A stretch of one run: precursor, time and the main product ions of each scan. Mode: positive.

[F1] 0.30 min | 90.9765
tall [above 40% of base peak]: m/z 90.9766
medium [10-40%]: m/z 88.0233, 79.0181

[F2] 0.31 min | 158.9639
tall [above 40% of base peak]: m/z 90.9767
medium [10-40%]: m/z 100.0757
short [below 10%]: m/z 142.0975, 99.0917

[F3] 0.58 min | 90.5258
tall [above 40% of base peak]: m/z 88.0232, 79.0181

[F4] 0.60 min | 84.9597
tall [above 40% of base peak]: m/z 84.9598
medium [10-40%]: m/z 85.0761, 85.0474, 85.0398, 85.0285
short [below 10%]: m/z 85.0841, 85.0650

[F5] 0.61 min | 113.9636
tall [above 40% of base peak]: m/z 86.0601
medium [10-40%]: m/z 90.9477
short [below 10%]: m/z 113.9637, 108.9583

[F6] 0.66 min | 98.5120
tall [above 40% of base peak]: m/z 87.0041
medium [10-40%]: m/z 90.9477
short [below 10%]: m/z 96.0091, 81.0700, 81.0336, 77.9989

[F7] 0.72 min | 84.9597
tall [above 40% of base peak]: m/z 84.9598
short [below 10%]: m/z 83.0438

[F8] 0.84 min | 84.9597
tall [above 40% of base peak]: m/z 84.9598
medium [10-40%]: m/z 85.0397, 85.0285
short [below 10%]: m/z 85.0842, 85.0761, 85.0648, 85.0475

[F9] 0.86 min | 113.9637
tall [above 40% of base peak]: m/z 90.9477, 86.0601
medium [10-40%]: m/z 113.9637, 108.9583, 91.0573
short [below 10%]: m/z 97.0284, 96.0808, 96.0444

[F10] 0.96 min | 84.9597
tall [above 40% of base peak]: m/z 84.9597
medium [10-40%]: m/z 85.0397
short [below 10%]: m/z 85.0841, 85.0761, 85.0648, 85.0474, 85.0284

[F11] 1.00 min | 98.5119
tall [above 40% of base peak]: m/z 87.0041
medium [10-40%]: m/z 90.9477
short [below 10%]: m/z 96.0093, 81.0701, 77.9988

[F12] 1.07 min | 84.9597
tall [above 40% of base peak]: m/z 84.9598
medium [10-40%]: m/z 85.0397, 85.0285
short [below 10%]: m/z 85.0843, 85.0759, 85.0651, 85.0474

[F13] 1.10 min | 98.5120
tall [above 40% of base peak]: m/z 87.0041
medium [10-40%]: m/z 90.9477
short [below 10%]: m/z 96.0094, 77.9991

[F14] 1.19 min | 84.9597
tall [above 40% of base peak]: m/z 84.9598
medium [10-40%]: m/z 85.0761, 85.0398
short [below 10%]: m/z 85.0842, 85.0650, 85.0475, 85.0288

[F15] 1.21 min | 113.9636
tall [above 40% of base peak]: m/z 90.9477
medium [10-40%]: m/z 113.9636, 108.9582, 91.0574, 86.0601
short [below 10%]: m/z 97.0283, 96.0806, 96.0442

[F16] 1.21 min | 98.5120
tall [above 40% of base peak]: m/z 87.0041
medium [10-40%]: m/z 90.9477
short [below 10%]: m/z 96.0092, 77.9989

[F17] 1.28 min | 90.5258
tall [above 40% of base peak]: m/z 79.0180
medium [10-40%]: m/z 88.0232

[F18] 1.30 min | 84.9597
tall [above 40% of base peak]: m/z 84.9598
medium [10-40%]: m/z 85.0760, 85.0397
short [below 10%]: m/z 85.0649, 85.0476, 85.0285

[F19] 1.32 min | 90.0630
tall [above 40% of base peak]: m/z 88.0232, 79.0180
medium [10-40%]: m/z 90.0631
short [below 10%]: m/z 87.0042

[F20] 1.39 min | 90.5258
tall [above 40% of base peak]: m/z 88.0232, 79.0180

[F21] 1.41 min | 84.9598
tall [above 40% of base peak]: m/z 84.9598
medium [10-40%]: m/z 85.0760, 85.0397
short [below 10%]: m/z 85.0843, 85.0649, 85.0474, 85.0285

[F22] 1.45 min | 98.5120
tall [above 40% of base peak]: m/z 87.0041
medium [10-40%]: m/z 90.9477
short [below 10%]: m/z 96.0094, 77.9989

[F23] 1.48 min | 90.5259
tall [above 40% of base peak]: m/z 88.0232, 79.0181

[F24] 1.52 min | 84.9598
tall [above 40% of base peak]: m/z 84.9598
medium [10-40%]: m/z 85.0398, 85.0285
short [below 10%]: m/z 85.0843, 85.0761, 85.0650, 85.0474, 84.9189

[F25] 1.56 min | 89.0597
tall [above 40% of base peak]: m/z 87.0041
medium [10-40%]: m/z 89.0598

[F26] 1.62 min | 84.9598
tall [above 40% of base peak]: m/z 84.9598
medium [10-40%]: m/z 85.0760, 85.0473, 85.0398, 85.0286
short [below 10%]: m/z 85.0842, 85.0651

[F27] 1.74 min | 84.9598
tall [above 40% of base peak]: m/z 84.9598
medium [10-40%]: m/z 85.0760, 85.0397
short [below 10%]: m/z 85.0843, 85.0646, 85.0479, 85.0286

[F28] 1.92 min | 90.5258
tall [above 40% of base peak]: m/z 88.0232, 79.0180
medium [10-40%]: m/z 76.5155
short [below 10%]: m/z 90.5261

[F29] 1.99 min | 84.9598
tall [above 40% of base peak]: m/z 84.9598
medium [10-40%]: m/z 85.0761, 85.0480, 85.0397, 85.0285
short [below 10%]: m/z 85.0842, 85.0648

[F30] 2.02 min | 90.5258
tall [above 40% of base peak]: m/z 88.0233, 79.0181

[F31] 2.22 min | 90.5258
tall [above 40% of base peak]: m/z 79.0181
medium [10-40%]: m/z 88.0231, 76.5154
short [below 10%]: m/z 79.8431, 79.5198

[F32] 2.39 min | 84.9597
tall [above 40% of base peak]: m/z 84.9598
short [below 10%]: m/z 81.9667

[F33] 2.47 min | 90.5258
tall [above 40% of base peak]: m/z 88.0232, 79.0180
medium [10-40%]: m/z 76.5155
short [below 10%]: m/z 90.5258, 81.8622, 77.5129

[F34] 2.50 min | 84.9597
tall [above 40% of base peak]: m/z 84.9598
medium [10-40%]: m/z 85.0763, 85.0397
short [below 10%]: m/z 85.0842, 85.0650, 85.0476, 85.0286

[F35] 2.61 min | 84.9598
tall [above 40% of base peak]: m/z 84.9599
medium [10-40%]: m/z 85.0760, 85.0397
short [below 10%]: m/z 85.0649, 85.0479, 85.0286

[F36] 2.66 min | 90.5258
tall [above 40% of base peak]: m/z 88.0233, 79.0180

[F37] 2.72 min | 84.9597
tall [above 40% of base peak]: m/z 84.9598
medium [10-40%]: m/z 85.0761, 85.0478, 85.0397, 85.0283
short [below 10%]: m/z 85.0842, 85.0648

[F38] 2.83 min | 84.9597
tall [above 40% of base peak]: m/z 84.9597
medium [10-40%]: m/z 85.0762, 85.0395
short [below 10%]: m/z 85.0842, 85.0648, 85.0474, 85.0285

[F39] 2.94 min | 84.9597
tall [above 40% of base peak]: m/z 84.9598
medium [10-40%]: m/z 85.0763, 85.0478, 85.0398
short [below 10%]: m/z 85.0285

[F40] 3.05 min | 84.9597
tall [above 40% of base peak]: m/z 84.9598
medium [10-40%]: m/z 85.0761, 85.0398
short [below 10%]: m/z 85.0477, 85.0286

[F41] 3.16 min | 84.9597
tall [above 40% of base peak]: m/z 84.9597
medium [10-40%]: m/z 85.0762, 85.0397
short [below 10%]: m/z 85.0649, 85.0475

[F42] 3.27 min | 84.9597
tall [above 40% of base peak]: m/z 84.9598
medium [10-40%]: m/z 85.0761, 85.0477, 85.0397
short [below 10%]: m/z 85.0650, 85.0284, 84.9112

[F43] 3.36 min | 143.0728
tall [above 40% of base peak]: m/z 79.0181
medium [10-40%]: m/z 143.0730, 88.0232
short [below 10%]: m/z 100.1120, 98.0601

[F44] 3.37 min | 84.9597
tall [above 40% of base peak]: m/z 84.9598
medium [10-40%]: m/z 85.0760, 85.0397
short [below 10%]: m/z 85.0841, 85.0648, 85.0475, 85.0286

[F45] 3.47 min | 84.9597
tall [above 40% of base peak]: m/z 84.9597
medium [10-40%]: m/z 85.0761, 85.0396
short [below 10%]: m/z 85.0646, 85.0477, 85.0285

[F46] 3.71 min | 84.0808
tall [above 40% of base peak]: m/z 84.0809, 84.0445

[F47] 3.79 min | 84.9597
tall [above 40% of base peak]: m/z 84.9598
short [below 10%]: m/z 77.8921

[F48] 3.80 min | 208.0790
tall [above 40% of base peak]: m/z 208.0791
medium [10-40%]: m/z 143.9968, 84.9598
short [below 10%]: m/z 193.0556, 192.0476, 166.0321, 162.0073, 125.9862, 120.9808, 102.9702

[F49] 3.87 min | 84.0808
tall [above 40% of base peak]: m/z 84.0810
short [below 10%]: m/z 78.5088

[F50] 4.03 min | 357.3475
tall [above 40% of base peak]: m/z 357.3510, 340.3211, 339.3369, 280.2993
medium [10-40%]: m/z 322.3102, 286.2745, 257.2307, 90.9768, 86.0966
short [below 10%]: m/z 220.9349

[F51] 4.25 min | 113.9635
tall [above 40% of base peak]: m/z 90.9478, 86.0602
medium [10-40%]: m/z 113.9637, 108.9583, 91.0011
short [below 10%]: m/z 100.0245, 96.0805, 91.0574, 81.9027, 79.0546

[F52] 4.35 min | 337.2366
tall [above 40% of base peak]: m/z 337.2348, 141.1273
medium [10-40%]: m/z 301.2158, 169.1224, 135.0802, 109.1011, 107.0491, 93.0699, 81.0701
short [below 10%]: m/z 133.1011

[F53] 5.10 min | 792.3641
tall [above 40% of base peak]: m/z 155.0703
medium [10-40%]: m/z 408.1865, 407.1829, 241.1071
short [below 10%]: m/z 345.1548, 259.1175, 173.0812, 87.0441

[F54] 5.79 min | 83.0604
tall [above 40% of base peak]: m/z 83.0605, 83.0494
medium [10-40%]: m/z 83.0857

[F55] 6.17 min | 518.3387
tall [above 40% of base peak]: m/z 431.2344, 375.1720, 319.1090
medium [10-40%]: m/z 518.3362, 487.2972, 263.0464
short [below 10%]: m/z 355.2603, 185.9983, 120.0811

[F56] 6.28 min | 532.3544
tall [above 40% of base peak]: m/z 431.2340, 375.1720
medium [10-40%]: m/z 532.3560, 487.2973, 319.1091, 263.0464
short [below 10%]: m/z 242.1853, 225.1601, 119.0854, 86.0965

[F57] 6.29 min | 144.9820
tall [above 40% of base peak]: m/z 121.9661
medium [10-40%]: m/z 103.9555, 100.1121
short [below 10%]: m/z 144.9822

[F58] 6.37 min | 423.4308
tall [above 40% of base peak]: m/z 423.4354, 159.1492, 142.1226, 86.0965
medium [10-40%]: m/z 406.4044, 336.3258
short [below 10%]: m/z 367.3685, 353.3528, 350.3415, 103.1230

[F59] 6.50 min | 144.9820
tall [above 40% of base peak]: m/z 121.9661
medium [10-40%]: m/z 103.9555, 100.1121
short [below 10%]: m/z 144.9822

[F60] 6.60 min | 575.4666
tall [above 40% of base peak]: m/z 575.4750, 279.2316, 139.1116, 120.0807, 109.1012, 95.0855, 81.0700
medium [10-40%]: m/z 147.1168, 123.1168, 121.1011

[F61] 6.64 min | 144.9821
tall [above 40% of base peak]: m/z 121.9661
medium [10-40%]: m/z 103.9555, 100.1121
short [below 10%]: m/z 144.9821

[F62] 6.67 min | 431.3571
tall [above 40% of base peak]: m/z 166.0863, 121.0842, 120.0808
medium [10-40%]: m/z 167.0898
short [below 10%]: m/z 149.0598, 131.0491, 97.1012, 95.0855, 83.0857, 81.0700

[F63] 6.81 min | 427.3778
tall [above 40% of base peak]: m/z 427.3754, 391.3572, 345.3517, 141.1274, 109.1012, 97.1012, 95.0856, 81.0701
medium [10-40%]: m/z 121.1012, 83.0857

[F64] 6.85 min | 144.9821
tall [above 40% of base peak]: m/z 121.9661
medium [10-40%]: m/z 103.9555, 100.1120
short [below 10%]: m/z 144.9821

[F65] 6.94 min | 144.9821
tall [above 40% of base peak]: m/z 121.9661
medium [10-40%]: m/z 103.9556, 100.1121
short [below 10%]: m/z 144.9822

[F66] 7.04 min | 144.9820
tall [above 40% of base peak]: m/z 121.9661
medium [10-40%]: m/z 103.9555, 100.1121
short [below 10%]: m/z 144.9821

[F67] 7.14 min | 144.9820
tall [above 40% of base peak]: m/z 121.9661
medium [10-40%]: m/z 103.9556, 100.1121
short [below 10%]: m/z 144.9821

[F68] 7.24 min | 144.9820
tall [above 40% of base peak]: m/z 121.9662
medium [10-40%]: m/z 103.9556, 100.1121
short [below 10%]: m/z 144.9821

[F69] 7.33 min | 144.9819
tall [above 40% of base peak]: m/z 121.9661
medium [10-40%]: m/z 103.9555, 100.1121
short [below 10%]: m/z 144.9821

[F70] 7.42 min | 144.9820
tall [above 40% of base peak]: m/z 121.9661
medium [10-40%]: m/z 103.9555, 100.1120
short [below 10%]: m/z 144.9821

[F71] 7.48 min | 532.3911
tall [above 40% of base peak]: m/z 431.2734, 375.2093
medium [10-40%]: m/z 487.3335, 319.1433
short [below 10%]: m/z 375.1708, 319.1105, 263.0833, 236.2380, 230.8987, 126.9336

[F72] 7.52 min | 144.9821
tall [above 40% of base peak]: m/z 121.9661
medium [10-40%]: m/z 103.9555, 100.1120
short [below 10%]: m/z 144.9822

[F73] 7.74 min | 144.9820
tall [above 40% of base peak]: m/z 121.9662
medium [10-40%]: m/z 103.9556, 100.1121
short [below 10%]: m/z 144.9818

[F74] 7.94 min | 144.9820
tall [above 40% of base peak]: m/z 121.9661
medium [10-40%]: m/z 103.9556, 100.1121
short [below 10%]: m/z 144.9820

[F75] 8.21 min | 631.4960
tall [above 40% of base peak]: m/z 586.4382, 530.3757, 474.3133
medium [10-40%]: m/z 418.2504, 362.1879
short [below 10%]: m/z 306.1248

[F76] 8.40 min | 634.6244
tall [above 40% of base peak]: m/z 589.5669, 353.3527, 336.3259, 325.3212, 308.2944
short [below 10%]: m/z 335.3424, 327.3362, 310.3114, 307.3107, 95.0855

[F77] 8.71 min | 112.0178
tall [above 40% of base peak]: m/z 98.0072, 89.0020
short [below 10%]: m/z 107.0125, 88.0043

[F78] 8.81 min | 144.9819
tall [above 40% of base peak]: m/z 121.9661
medium [10-40%]: m/z 103.9555, 100.1120
short [below 10%]: m/z 144.9821

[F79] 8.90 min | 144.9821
tall [above 40% of base peak]: m/z 121.9662
medium [10-40%]: m/z 103.9556, 100.1121
short [below 10%]: m/z 144.9822

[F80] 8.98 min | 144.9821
tall [above 40% of base peak]: m/z 121.9662
medium [10-40%]: m/z 103.9556, 100.1121
short [below 10%]: m/z 144.9823

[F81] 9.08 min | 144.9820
tall [above 40% of base peak]: m/z 121.9662
medium [10-40%]: m/z 103.9557, 100.1122
short [below 10%]: m/z 144.9824

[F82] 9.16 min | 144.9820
tall [above 40% of base peak]: m/z 121.9662
medium [10-40%]: m/z 103.9556, 100.1121
short [below 10%]: m/z 144.9821

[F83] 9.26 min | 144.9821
tall [above 40% of base peak]: m/z 121.9662
medium [10-40%]: m/z 103.9556, 100.1122
short [below 10%]: m/z 144.9825

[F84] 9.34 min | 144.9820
tall [above 40% of base peak]: m/z 121.9662
medium [10-40%]: m/z 103.9556, 100.1121
short [below 10%]: m/z 144.9822

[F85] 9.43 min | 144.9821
tall [above 40% of base peak]: m/z 121.9662
medium [10-40%]: m/z 103.9557, 100.1121
short [below 10%]: m/z 144.9823

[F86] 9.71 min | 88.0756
tall [above 40% of base peak]: m/z 88.0758
medium [10-40%]: m/z 88.1121
short [below 10%]: m/z 88.0516

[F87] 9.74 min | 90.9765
tall [above 40% of base peak]: m/z 89.0019, 88.0042
medium [10-40%]: m/z 90.9767
short [below 10%]: m/z 84.9457

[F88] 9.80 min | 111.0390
tall [above 40% of base peak]: m/z 97.0095, 88.0042
medium [10-40%]: m/z 87.0041
short [below 10%]: m/z 79.0180, 78.9989

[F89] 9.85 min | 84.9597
tall [above 40% of base peak]: m/z 84.9598
medium [10-40%]: m/z 85.0397
short [below 10%]: m/z 85.0762, 85.0649, 85.0474, 84.9114

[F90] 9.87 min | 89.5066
tall [above 40% of base peak]: m/z 87.0041
short [below 10%]: m/z 87.5056, 77.9990, 75.4964

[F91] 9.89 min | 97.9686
tall [above 40% of base peak]: m/z 87.0041
medium [10-40%]: m/z 90.9477, 77.9989
short [below 10%]: m/z 96.0093, 86.0065

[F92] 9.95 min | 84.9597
tall [above 40% of base peak]: m/z 84.9598
medium [10-40%]: m/z 85.0398
short [below 10%]: m/z 85.0761, 85.0649, 85.0474, 85.0286, 84.9117

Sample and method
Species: Homo sapiens
MS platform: Q Exactive
Study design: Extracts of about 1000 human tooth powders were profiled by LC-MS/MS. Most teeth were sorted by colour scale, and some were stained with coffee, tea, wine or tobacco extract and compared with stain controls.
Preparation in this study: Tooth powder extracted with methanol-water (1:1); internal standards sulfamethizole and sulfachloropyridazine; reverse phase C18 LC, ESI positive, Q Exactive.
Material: tooth powder
Method: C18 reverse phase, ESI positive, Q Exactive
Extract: methanol-water (1:1)
Clinical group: no disease reported
Data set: phase2 1000 teeth
Keywords: Teeth, Stains
